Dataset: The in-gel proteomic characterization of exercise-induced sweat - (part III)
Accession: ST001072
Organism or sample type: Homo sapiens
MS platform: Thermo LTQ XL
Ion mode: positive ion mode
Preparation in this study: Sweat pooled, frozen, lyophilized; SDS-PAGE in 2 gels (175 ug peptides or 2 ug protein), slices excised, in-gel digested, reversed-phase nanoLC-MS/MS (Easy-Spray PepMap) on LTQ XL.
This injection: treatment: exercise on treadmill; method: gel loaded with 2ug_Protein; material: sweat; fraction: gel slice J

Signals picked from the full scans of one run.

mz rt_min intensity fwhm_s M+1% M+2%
962.021 57.90 3.2e4 46 - -
969.504 57.90 3.0e4 46 - -
653.376 57.90 2.9e4 46 - -
957.129 57.90 2.7e4 39 116 -
690.377 57.90 2.5e4 54 - -
1268.814 57.90 2.5e4 86 - -
833.928 57.90 2.4e4 62 68 -
899.447 57.90 2.4e4 62 - -
927.088 57.90 2.2e4 102 - -
713.615 57.90 2.1e4 71 - -
775.895 57.90 2.0e4 134 - -
456.280 57.90 1.9e4 78 - -
742.619 57.90 1.9e4 60 - -
769.906 57.90 1.7e4 87 - -
884.466 57.90 1.6e4 86 - -
733.883 57.90 1.3e4 39 - -
1676.736 57.90 1.2e4 55 290 -
712.867 57.90 1.2e4 78 - -
1691.742 57.90 1.1e4 79 - -
683.849 57.90 1.0e4 118 - -
842.507 58.03 1.6e5 53 46 11
943.831 58.03 1.3e5 31 193 -
1258.054 58.03 1.3e5 70 98 -
936.481 58.03 1.1e5 39 86 -
955.590 58.03 9.3e4 39 41 -
771.470 58.03 8.8e4 39 27 -
942.144 58.03 8.0e4 39 - -
1083.649 58.03 6.4e4 45 60 23
1112.977 58.03 6.1e4 23 - -
1154.110 58.03 5.1e4 31 - -
700.432 58.03 4.5e4 39 33 -
944.563 58.03 4.3e4 45 60 -
601.364 58.03 4.0e4 45 - -
942.479 58.03 3.7e4 54 - -
542.328 58.03 3.6e4 53 - -
1009.549 58.03 3.5e4 46 51 -
730.432 58.03 3.5e4 45 - -
583.321 58.03 3.3e4 54 - -
683.349 58.03 3.2e4 46 - -
937.482 58.03 3.2e4 70 - -
948.833 58.03 3.1e4 31 105 -
925.689 58.03 3.1e4 23 94 -
989.822 58.03 3.1e4 79 103 -
549.963 58.03 2.9e4 78 74 -
1237.632 58.03 2.9e4 86 - -
950.816 58.03 2.9e4 39 89 -
691.046 58.03 2.9e4 31 - -
1035.062 58.03 2.8e4 31 89 -
875.978 58.03 2.8e4 46 - -
1042.531 58.03 2.7e4 46 - -
1534.792 58.03 2.6e4 102 91 -
1464.758 58.03 2.3e4 86 - -
712.126 58.03 2.3e4 31 73 -
536.268 58.03 2.1e4 87 - -
1006.539 58.03 2.0e4 78 - -
375.222 58.03 2.0e4 31 - -
1352.714 58.03 1.9e4 31 - -
488.306 58.03 1.9e4 46 - -
918.981 58.03 1.8e4 94 - -
502.296 58.03 1.6e4 53 - -
527.263 58.03 1.6e4 54 - -
934.480 58.03 1.5e4 46 - -
412.185 58.03 1.4e4 45 - -
726.896 58.03 1.3e4 54 - -
360.026 58.03 1.3e4 300 - -
412.254 58.03 8.9e3 110 - -
642.385 58.16 2.5e5 53 70 -
1283.765 58.16 6.0e4 45 75 31
442.264 58.16 2.1e4 53 - -
353.246 58.16 1.5e4 53 - -
805.923 58.16 1.3e4 68 - -
627.850 58.29 1.8e5 60 69 -
351.216 58.29 3.1e4 22 - -
542.829 58.42 1.8e4 68 - -
621.416 58.42 1.4e4 21 - -
415.232 58.53 1.5e4 29 - -
401.215 58.53 1.3e4 29 - -
369.262 58.65 1.5e4 22 - -
355.283 58.65 6.8e3 22 - -
475.376 58.77 4.4e3 32 - -
353.342 58.77 4.0e3 39 - -
367.245 58.90 6.5e3 39 - -
795.542 59.04 2.2e4 25 44 9
707.453 59.04 3.8e3 25 - -
854.585 59.18 1.1e4 25 - -
765.494 59.18 4.3e3 33 - -
537.338 59.32 1.1e4 33 - -
823.536 59.32 5.8e3 25 - -
355.283 59.32 3.9e3 33 - -
449.286 59.32 3.7e3 42 - -
898.609 59.32 2.4e3 42 59 -
397.291 59.32 2.4e3 34 - -
727.457 59.46 3.3e4 25 39 -
771.483 59.46 1.1e4 25 40 -
661.449 59.46 1.0e4 42 30 -
766.528 59.46 9.1e3 25 40 -
810.555 59.46 4.7e3 25 42 -
881.578 59.46 4.2e3 25 - -
794.523 59.60 1.3e4 34 - -
838.549 59.60 1.3e4 59 - -
551.353 59.60 1.2e4 25 33 -
843.504 59.60 1.1e4 50 - -
507.327 59.60 8.6e3 25 - -
882.577 59.60 5.4e3 34 - -
851.530 59.60 4.9e3 25 - -
750.497 59.60 3.5e3 42 - -
463.300 59.60 3.1e3 34 - -
623.374 59.74 8.4e3 42 - -
711.426 59.74 5.8e3 25 - -
738.503 59.74 3.3e3 34 - -
419.275 59.74 8.9e2 42 - -
619.437 59.88 1.5e3 42 - -
352.339 60.02 4.9e4 42 22 -
639.627 60.02 1.2e4 34 49 -
398.240 60.02 1.1e4 50 - -
712.249 60.16 4.3e4 33 43 -
804.275 60.16 3.6e4 33 - -
440.266 60.16 3.0e4 33 18 -
445.222 60.16 1.7e4 33 - -
381.279 60.16 1.7e4 48 - -
467.203 60.16 1.2e4 33 - -
371.162 60.16 1.0e4 33 - -
790.587 60.16 8.4e3 25 - -
445.119 60.16 6.1e3 42 31 -
734.231 60.16 6.0e3 33 - -
423.240 60.16 4.5e3 33 - -
746.561 60.16 4.1e3 33 - -
441.296 60.16 2.8e3 25 - -
383.295 60.16 2.6e3 33 - -
834.612 60.16 2.1e3 34 - -
419.314 60.16 2.1e3 42 - -
475.377 60.16 1.9e3 25 - -
395.257 60.16 1.8e3 33 - -
393.296 60.16 1.6e3 42 - -
416.035 60.16 1.2e3 42 - -
405.321 60.16 8.8e2 50 - -
642.386 60.30 3.8e5 25 72 -
842.507 60.30 2.3e5 25 47 12
653.377 60.30 1.4e5 31 - -
627.851 60.30 1.4e5 33 71 -
955.591 60.30 1.3e5 25 50 -
1083.650 60.30 1.1e5 25 51 -
771.470 60.30 1.1e5 25 - -
908.487 60.30 8.4e4 25 57 -
542.328 60.30 5.4e4 31 - -
1283.766 60.30 4.8e4 37 - -
442.264 60.30 4.4e4 31 - -
944.564 60.30 2.7e4 69 - -
430.087 60.30 4.4e3 33 - -
503.106 60.30 4.0e3 33 46 28
607.174 60.30 2.9e3 33 - -
708.487 60.30 2.9e3 33 - -
664.461 60.30 2.8e3 33 - -
371.315 60.30 2.2e3 33 - -
620.436 60.30 2.1e3 25 - -
489.054 60.30 1.7e3 33 - -
371.100 60.43 3.3e4 37 - -
1408.234 60.57 4.0e5 21 177 -
714.358 60.57 3.3e5 21 65 -
950.818 60.57 2.7e5 21 142 -
957.134 60.57 2.7e5 21 125 -
949.163 60.57 2.2e5 29 117 -
714.107 60.57 2.1e5 29 123 -
1410.237 60.57 2.0e5 21 - -
1364.687 60.57 1.8e5 29 - -
953.808 60.57 1.5e5 29 29 -
990.491 60.57 1.4e5 29 - -
676.860 60.57 1.4e5 36 52 -
960.132 60.57 1.2e5 21 - -
875.478 60.57 8.8e4 44 - -
964.456 60.57 8.8e4 29 142 -
1035.565 60.57 4.0e4 44 - -
1254.693 60.57 3.2e4 39 58 -
919.484 60.57 2.9e4 85 - -
513.301 60.57 2.6e4 37 - -
708.870 60.67 4.0e5 36 28 -
669.329 60.67 3.5e5 36 30 -
873.976 60.67 3.3e5 36 79 -
767.899 60.67 3.3e5 44 91 -
960.017 60.67 3.0e5 44 108 -
909.494 60.67 3.0e5 29 81 -
708.620 60.67 2.8e5 36 135 -
1168.592 60.67 2.5e5 36 51 -
499.746 60.67 2.3e5 44 - -
584.799 60.67 2.3e5 52 29 -
526.260 60.67 2.2e5 36 60 -
535.265 60.67 1.9e5 36 - -
990.157 60.67 1.7e5 29 15 -
732.381 60.67 1.6e5 44 38 -
1236.629 60.67 1.4e5 36 - -
770.377 60.67 1.4e5 36 - -
641.341 60.67 1.3e5 52 65 -
449.223 60.67 1.2e5 36 - -
708.374 60.67 1.1e5 52 - -
718.353 60.67 1.1e5 29 66 -
954.144 60.67 1.1e5 36 - -
1041.529 60.67 1.0e5 36 - -
1258.806 60.67 9.7e4 29 - -
718.102 60.67 7.1e4 36 120 -
968.014 60.67 6.7e4 36 - -
